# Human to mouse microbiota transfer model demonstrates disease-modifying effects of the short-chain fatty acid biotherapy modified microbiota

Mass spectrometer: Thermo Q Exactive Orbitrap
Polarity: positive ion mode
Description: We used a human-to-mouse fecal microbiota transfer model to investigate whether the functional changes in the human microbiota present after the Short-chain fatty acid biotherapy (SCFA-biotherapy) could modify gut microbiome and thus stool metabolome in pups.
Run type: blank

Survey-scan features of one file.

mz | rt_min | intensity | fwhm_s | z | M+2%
211.145 | 15.62 | 1.0e5 | 34 | - | -
202.893 | 15.62 | 1.0e5 | 64 | - | -
227.199 | 15.62 | 9.5e4 | 17 | - | -
340.204 | 15.63 | 1.5e5 | 11 | - | -
179.129 | 15.63 | 8.5e4 | 8 | - | -
428.823 | 15.65 | 1.6e5 | 30 | - | -
366.822 | 15.65 | 1.2e5 | 39 | - | -
424.776 | 15.65 | 9.8e4 | 16 | - | -
504.727 | 15.70 | 1.4e5 | 29 | - | -
187.145 | 15.70 | 9.7e4 | 50 | - | -
388.805 | 15.70 | 9.0e4 | 26 | - | -
679.452 | 15.70 | 8.5e4 | 29 | - | -
143.155 | 15.71 | 2.0e5 | 84 | - | -
404.779 | 15.71 | 1.0e5 | 32 | - | -
280.165 | 15.71 | 9.9e4 | 29 | - | -
103.123 | 15.71 | 9.6e4 | 32 | - | -
344.841 | 15.73 | 2.0e5 | 53 | - | -
528.778 | 15.73 | 1.0e5 | 12 | - | -
228.123 | 15.73 | 1.0e5 | 42 | - | -
612.760 | 15.73 | 9.1e4 | 19 | - | -
360.183 | 15.73 | 8.5e4 | 10 | - | -
202.048 | 15.74 | 1.6e5 | 69 | - | -
130.134 | 15.74 | 9.6e4 | 54 | - | -
628.735 | 15.76 | 1.3e5 | 34 | - | -
378.177 | 15.76 | 8.6e4 | 6 | - | -
422.779 | 15.78 | 1.3e5 | 32 | - | -
192.126 | 15.81 | 3.5e5 | 8 | - | -
102.034 | 15.81 | 2.1e5 | 4 | - | -
222.136 | 15.81 | 1.9e5 | 76 | - | -
340.719 | 15.81 | 1.4e5 | 10 | - | -
149.118 | 15.81 | 1.4e5 | 197 | - | -
172.170 | 15.81 | 8.9e4 | 19 | - | -
679.572 | 15.81 | 8.6e4 | 12 | - | -
210.137 | 15.82 | 1.4e5 | 20 | - | -
272.097 | 15.82 | 1.0e5 | 40 | - | -
179.107 | 15.82 | 9.8e4 | 40 | - | -
297.145 | 15.82 | 9.4e4 | 14 | - | -
185.129 | 15.82 | 9.1e4 | 27 | - | -
240.133 | 15.84 | 8.6e4 | 9 | - | -
230.187 | 15.86 | 4.0e5 | 287 | - | -
210.150 | 15.86 | 1.3e5 | 151 | - | -
590.780 | 15.86 | 1.3e5 | 38 | - | -
302.566 | 15.86 | 1.2e5 | 15 | - | -
307.214 | 15.86 | 1.2e5 | 39 | - | -
114.067 | 15.86 | 9.0e4 | 17 | - | -
100.025 | 15.87 | 8.9e4 | 5 | - | -
232.166 | 15.89 | 8.7e4 | 30 | - | -
606.754 | 15.90 | 1.9e5 | 58 | - | -
356.807 | 15.90 | 1.3e5 | 79 | - | -
142.051 | 15.90 | 1.0e5 | 33 | - | -
318.814 | 15.90 | 9.9e4 | 53 | - | -
212.123 | 15.92 | 1.4e5 | 12 | - | -
315.156 | 15.92 | 1.2e5 | 43 | - | -
728.691 | 15.92 | 1.1e5 | 18 | - | -
438.753 | 15.93 | 1.3e5 | 55 | - | -
453.240 | 15.93 | 9.7e4 | 17 | - | -
273.201 | 15.95 | 1.3e5 | 119 | - | -
706.708 | 15.95 | 1.1e5 | 11 | - | -
102.034 | 15.97 | 1.5e5 | 25 | - | -
520.701 | 15.97 | 1.2e5 | 27 | - | -
176.884 | 15.97 | 9.4e4 | 13 | - | -
244.884 | 15.97 | 9.0e4 | 13 | - | -
194.104 | 15.97 | 8.8e4 | 47 | - | -
218.043 | 16.00 | 3.2e5 | 85 | - | -
205.102 | 16.00 | 2.5e5 | 85 | - | -
212.062 | 16.00 | 1.8e5 | 7 | - | -
227.139 | 16.00 | 1.2e5 | 48 | - | -
198.077 | 16.00 | 9.8e4 | 20 | - | -
236.867 | 16.00 | 9.8e4 | 22 | - | -
227.199 | 16.00 | 9.5e4 | 9 | - | -
338.807 | 16.01 | 1.6e5 | 41 | - | -
493.282 | 16.01 | 9.2e4 | 9 | - | -
110.061 | 16.01 | 9.0e4 | 26 | - | -
171.121 | 16.01 | 8.8e4 | 31 | - | -
150.027 | 16.03 | 9.1e4 | 34 | - | -
163.133 | 16.03 | 9.0e4 | 11 | - | -
212.129 | 16.04 | 1.6e5 | 8 | - | -
340.328 | 16.04 | 1.3e5 | 7 | - | -
238.144 | 16.04 | 1.1e5 | 21 | - | -
212.056 | 16.04 | 9.7e4 | 7 | - | -
340.205 | 16.06 | 1.8e5 | 6 | - | -
212.069 | 16.06 | 1.5e5 | 11 | - | -
482.750 | 16.06 | 1.0e5 | 11 | - | -
142.123 | 16.06 | 9.0e4 | 6 | - | -
221.118 | 16.06 | 8.6e4 | 29 | - | -
321.195 | 16.08 | 8.9e4 | 34 | - | -
155.118 | 16.09 | 1.6e5 | 82 | - | -
284.838 | 16.09 | 1.6e5 | 35 | - | -
343.154 | 16.09 | 1.2e5 | 48 | - | -
240.145 | 16.09 | 9.3e4 | 38 | - | -
125.071 | 16.09 | 8.7e4 | 6 | - | -
277.732 | 16.11 | 1.1e5 | 19 | - | -
506.799 | 16.11 | 9.9e4 | 6 | - | -
702.496 | 16.11 | 9.8e4 | 10 | - | -
212.061 | 16.12 | 1.4e5 | 8 | - | -
210.137 | 16.12 | 1.4e5 | 11 | - | -
544.753 | 16.12 | 1.3e5 | 44 | - | -
199.128 | 16.12 | 1.0e5 | 22 | - | -
314.208 | 16.14 | 1.5e5 | 178 | - | -
340.719 | 16.14 | 1.3e5 | 20 | - | -
129.103 | 16.14 | 1.0e5 | 22 | - | -
115.123 | 16.14 | 9.5e4 | 13 | - | -
246.100 | 16.14 | 9.3e4 | 56 | - | -
157.153 | 16.14 | 9.2e4 | 13 | - | -
195.161 | 16.14 | 8.7e4 | 15 | - | -
247.627 | 16.15 | 1.9e5 | 37 | - | -
420.752 | 16.15 | 1.2e5 | 41 | - | -
628.734 | 16.15 | 9.8e4 | 8 | - | -
242.187 | 16.17 | 1.8e5 | 127 | - | -
272.096 | 16.17 | 1.1e5 | 21 | - | -
416.240 | 16.17 | 1.0e5 | 52 | - | -
215.176 | 16.17 | 8.7e4 | 38 | - | -
382.794 | 16.18 | 1.5e5 | 66 | - | -
390.225 | 16.18 | 1.1e5 | 65 | - | -
111.056 | 16.20 | 1.1e5 | 63 | - | -
407.232 | 16.22 | 1.4e5 | 157 | - | -
844.621 | 16.22 | 1.3e5 | 29 | - | -
392.288 | 16.22 | 1.2e5 | 75 | - | -
180.103 | 16.22 | 1.1e5 | 31 | - | -
204.124 | 16.22 | 1.1e5 | 98 | - | -
235.118 | 16.22 | 9.6e4 | 23 | - | -
211.145 | 16.22 | 9.3e4 | 16 | - | -
212.113 | 16.23 | 1.2e5 | 7 | - | -
352.254 | 16.25 | 1.4e5 | 22 | - | -
562.725 | 16.25 | 9.9e4 | 7 | - | -
340.226 | 16.26 | 2.3e5 | 24 | - | -
198.077 | 16.26 | 9.6e4 | 19 | - | -
128.082 | 16.26 | 9.2e4 | 23 | - | -
145.098 | 16.28 | 1.2e5 | 23 | - | -
536.676 | 16.29 | 1.5e5 | 68 | - | -
342.266 | 16.31 | 1.4e5 | 35 | - | -
313.176 | 16.31 | 8.9e4 | 35 | - | -
193.143 | 16.33 | 2.5e5 | 54 | - | -
189.172 | 16.33 | 2.2e5 | 96 | - | -
453.278 | 16.33 | 1.3e5 | 13 | - | -
172.170 | 16.33 | 8.7e4 | 11 | - | -
270.084 | 16.34 | 1.8e5 | 39 | - | -
343.155 | 16.34 | 1.2e5 | 20 | - | -
307.214 | 16.34 | 1.0e5 | 20 | - | -
682.520 | 16.34 | 8.8e4 | 13 | - | -
304.249 | 16.34 | 8.7e4 | 7 | - | -
340.331 | 16.36 | 1.4e5 | 5 | - | -
370.232 | 16.36 | 1.1e5 | 18 | - | -
610.702 | 16.36 | 9.6e4 | 8 | - | -
860.595 | 16.36 | 8.6e4 | 12 | - | -
351.214 | 16.37 | 2.1e5 | 49 | - | -
722.684 | 16.37 | 1.4e5 | 60 | - | -
212.129 | 16.37 | 1.4e5 | 19 | - | -
212.068 | 16.37 | 1.3e5 | 12 | - | -
238.109 | 16.37 | 9.5e4 | 7 | - | -
174.113 | 16.37 | 9.4e4 | 33 | - | -
249.046 | 16.39 | 4.4e5 | 15 | - | -
360.740 | 16.39 | 1.6e5 | 23 | - | -
287.002 | 16.39 | 1.6e5 | 13 | - | -
644.708 | 16.40 | 1.6e5 | 49 | - | -
340.203 | 16.40 | 1.4e5 | 6 | - | -
248.145 | 16.40 | 1.1e5 | 53 | - | -
226.192 | 16.43 | 3.0e5 | 141 | - | -
102.034 | 16.43 | 1.4e5 | 35 | - | -
162.906 | 16.43 | 9.0e4 | 49 | - | -
158.118 | 16.43 | 8.6e4 | 12 | - | -
340.191 | 16.45 | 2.3e5 | 30 | - | -
212.062 | 16.45 | 1.7e5 | 15 | - | -
204.007 | 16.45 | 1.1e5 | 97 | - | -
192.628 | 16.45 | 9.9e4 | 18 | - | -
206.103 | 16.45 | 8.8e4 | 8 | - | -
562.727 | 16.45 | 8.7e4 | 7 | - | -
173.081 | 16.47 | 1.1e5 | 10 | - | -
160.181 | 16.47 | 1.0e5 | 59 | - | -
214.119 | 16.47 | 9.9e4 | 120 | - | -
760.638 | 16.48 | 2.0e5 | 55 | 1 | -
250.038 | 16.48 | 8.9e4 | 12 | - | -
354.781 | 16.50 | 2.6e5 | 55 | - | -
100.112 | 16.50 | 1.9e5 | 95 | - | -
131.118 | 16.50 | 1.9e5 | 15 | - | -
196.182 | 16.50 | 1.1e5 | 37 | - | -
235.904 | 16.50 | 8.6e4 | 15 | - | -
493.247 | 16.51 | 4.2e5 | 94 | - | -
328.047 | 16.51 | 1.4e5 | 50 | - | -
398.325 | 16.51 | 1.3e5 | 86 | - | -
115.123 | 16.51 | 1.0e5 | 10 | - | -
206.166 | 16.53 | 2.9e5 | 104 | - | -
454.727 | 16.53 | 1.2e5 | 62 | - | -
514.699 | 16.53 | 1.0e5 | 11 | - | -
719.471 | 16.53 | 9.6e4 | 9 | - | -
198.077 | 16.53 | 8.7e4 | 8 | - | -
122.547 | 16.54 | 1.6e5 | 19 | - | -
176.093 | 16.54 | 1.6e5 | 65 | - | -
152.921 | 16.56 | 2.7e5 | 70 | - | -
104.107 | 16.56 | 1.4e5 | 148 | - | -
860.594 | 16.56 | 1.3e5 | 35 | - | -
194.104 | 16.56 | 1.3e5 | 8 | - | -
141.066 | 16.56 | 1.2e5 | 55 | - | -
238.145 | 16.56 | 1.0e5 | 12 | - | -
711.661 | 16.56 | 9.1e4 | 8 | - | -
181.091 | 16.56 | 9.0e4 | 12 | - | -
142.050 | 16.56 | 8.8e4 | 13 | - | -
462.351 | 16.58 | 1.1e5 | 53 | - | -
356.779 | 16.58 | 1.1e5 | 30 | - | -
114.893 | 16.58 | 1.0e5 | 16 | - | -
